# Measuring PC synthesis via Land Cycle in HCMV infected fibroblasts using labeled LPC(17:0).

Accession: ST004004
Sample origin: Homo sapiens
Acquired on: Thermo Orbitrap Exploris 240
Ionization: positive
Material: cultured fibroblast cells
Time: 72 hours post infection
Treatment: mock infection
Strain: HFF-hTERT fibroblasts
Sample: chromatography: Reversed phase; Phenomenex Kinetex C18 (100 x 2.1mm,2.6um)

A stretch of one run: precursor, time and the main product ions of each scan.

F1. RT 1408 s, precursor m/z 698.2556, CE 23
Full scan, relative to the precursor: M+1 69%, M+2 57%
137.1344, 309; 220.8828, 247; 221.0843, 399;
239.0952, 999; 243.0157, 312; 295.1035, 390;
353.0691, 258; 369.1217, 422; 414.9703, 319;
454.4906, 346; 609.0675, 403

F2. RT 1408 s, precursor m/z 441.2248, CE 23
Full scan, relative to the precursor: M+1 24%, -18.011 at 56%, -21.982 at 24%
59.0379, 37; 63.0676, 36; 327.9237, 38;
441.2240, 999

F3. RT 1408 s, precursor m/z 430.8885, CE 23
106.9835, 333; 160.1586, 319; 228.9551, 330;
341.0198, 296; 360.0288, 834; 361.0268, 999;
390.9592, 313; 409.2468, 339

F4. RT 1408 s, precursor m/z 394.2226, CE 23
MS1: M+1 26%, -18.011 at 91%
69.0124, 732; 82.9767, 730; 88.9781, 999;
101.0653, 904; 106.0933, 851; 111.8815, 851;
125.9524, 815; 135.0320, 891; 280.8048, 763;
308.9199, 771

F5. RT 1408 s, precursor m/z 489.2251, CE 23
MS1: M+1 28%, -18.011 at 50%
103.0287, 70; 149.0794, 57; 155.8415, 65;
202.0892, 66; 385.1119, 66; 393.9786, 67;
417.9795, 65; 489.2249, 999

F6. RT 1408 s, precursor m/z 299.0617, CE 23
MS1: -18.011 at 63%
60.9910, 657; 63.0661, 607; 82.9416, 725;
108.9731, 656; 299.0613, 999

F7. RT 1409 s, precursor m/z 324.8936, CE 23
52.6899, 832; 67.4181, 789; 79.3407, 706;
98.6858, 667; 99.8779, 698; 160.6056, 687;
205.3432, 883; 221.5083, 750; 249.2534, 660;
256.9048, 999; 299.4602, 933

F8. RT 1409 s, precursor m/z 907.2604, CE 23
107.9666, 999; 227.0076, 684; 232.2325, 647;
302.1029, 835; 355.0710, 897; 547.0971, 697

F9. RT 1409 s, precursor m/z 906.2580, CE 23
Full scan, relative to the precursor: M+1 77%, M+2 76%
107.8973, 466; 107.9667, 475; 196.1824, 468;
202.0889, 805; 224.9891, 449; 313.9957, 538;
355.0706, 856; 417.6924, 458; 429.0892, 999;
556.4885, 426; 622.4031, 464; 699.0753, 523

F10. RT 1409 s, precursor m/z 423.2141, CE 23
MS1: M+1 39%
112.8781, 86; 152.0040, 98; 156.8086, 87;
163.8962, 82; 271.1461, 83; 423.2137, 999

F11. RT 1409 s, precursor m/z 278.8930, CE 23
51.0524, 777; 65.9516, 999; 82.9186, 843;
153.1334, 926

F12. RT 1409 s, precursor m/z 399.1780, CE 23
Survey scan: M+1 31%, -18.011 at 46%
83.8829, 21; 101.9993, 21; 161.9894, 19;
174.9807, 20; 205.0512, 20; 369.0289, 21;
394.1753, 22; 399.1776, 999

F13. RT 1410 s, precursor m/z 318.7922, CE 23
50.0054, 839; 72.8846, 807; 206.9291, 999;
258.1367, 815

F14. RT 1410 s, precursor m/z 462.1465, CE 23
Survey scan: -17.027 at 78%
50.1758, 889; 50.4862, 821; 53.1246, 912;
53.5918, 819; 55.2327, 869; 60.0945, 874;
66.1307, 751; 71.1074, 915; 71.5524, 808;
99.9961, 873; 115.4970, 778; 119.4607, 960;
121.7669, 765; 137.5403, 849; 139.6733, 999;
310.6507, 886; 355.4588, 818

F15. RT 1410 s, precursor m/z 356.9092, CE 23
85.0857, 914; 129.9053, 999; 192.8111, 914;
334.2149, 869; 340.3820, 931

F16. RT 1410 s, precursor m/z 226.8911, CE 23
59.8066, 803; 76.3362, 791; 92.9430, 766;
123.2567, 827; 141.4301, 999; 145.7999, 939;
158.4315, 977; 211.5407, 783; 226.8912, 940

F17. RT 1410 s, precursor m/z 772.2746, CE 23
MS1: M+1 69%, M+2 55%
94.9069, 790; 94.9609, 954; 239.0955, 999;
528.8065, 912; 675.6185, 891; 737.1956, 930

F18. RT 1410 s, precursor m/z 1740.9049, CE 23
221.2619, 566; 253.0795, 578; 281.3521, 589;
338.4815, 554; 391.6357, 591; 431.3755, 571;
757.7112, 999

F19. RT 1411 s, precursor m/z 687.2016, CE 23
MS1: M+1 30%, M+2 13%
113.9325, 177; 122.0313, 228; 163.1232, 211;
173.8733, 166; 184.0269, 178; 310.8260, 177;
355.0706, 356; 356.0707, 285; 357.0688, 397;
360.0296, 344; 361.0271, 309; 362.0286, 224;
374.0792, 198; 429.0904, 328; 430.0920, 644;
431.0876, 999; 432.0860, 988; 644.4227, 190;
687.2021, 269

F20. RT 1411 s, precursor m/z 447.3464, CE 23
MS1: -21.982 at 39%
67.9738, 584; 101.9406, 599; 115.0455, 641;
202.0658, 999; 444.1527, 721

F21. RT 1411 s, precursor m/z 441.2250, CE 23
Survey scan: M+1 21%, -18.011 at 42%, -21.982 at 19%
71.0853, 999; 127.0803, 847; 226.9320, 995;
258.8169, 817; 363.9279, 820

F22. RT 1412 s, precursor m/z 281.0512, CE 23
73.8736, 534; 226.0135, 651; 281.0511, 999

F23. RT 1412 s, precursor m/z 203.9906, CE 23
67.9039, 132; 132.9123, 138; 164.9346, 143;
203.9905, 999

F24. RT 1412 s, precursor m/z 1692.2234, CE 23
154.0015, 859; 161.3942, 851; 178.3738, 879;
212.2127, 817; 257.0331, 823; 286.0215, 709;
360.7564, 920; 1221.3730, 999

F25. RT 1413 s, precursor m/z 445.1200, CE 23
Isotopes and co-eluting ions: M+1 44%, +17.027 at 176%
62.0269, 595; 111.0577, 569; 171.2065, 524;
296.1104, 520; 314.7720, 633; 359.0287, 999;
363.6885, 615

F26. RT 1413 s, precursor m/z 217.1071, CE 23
72.9190, 172; 77.0743, 182; 155.0702, 397;
217.1064, 999

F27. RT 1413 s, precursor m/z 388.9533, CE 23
150.9678, 794; 202.0654, 999; 301.2733, 747;
368.8383, 702

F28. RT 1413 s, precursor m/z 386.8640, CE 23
111.1177, 785; 175.8862, 691; 228.0819, 999;
243.9157, 762

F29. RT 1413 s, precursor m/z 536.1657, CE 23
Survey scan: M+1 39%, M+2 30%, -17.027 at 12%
123.9809, 183; 167.1960, 177; 262.7631, 170;
281.0516, 307; 299.0610, 999; 407.0216, 188;
503.1064, 350

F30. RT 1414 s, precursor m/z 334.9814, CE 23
50.8943, 576; 117.1351, 440; 121.1023, 456;
182.9454, 436; 205.0231, 999; 216.1640, 532
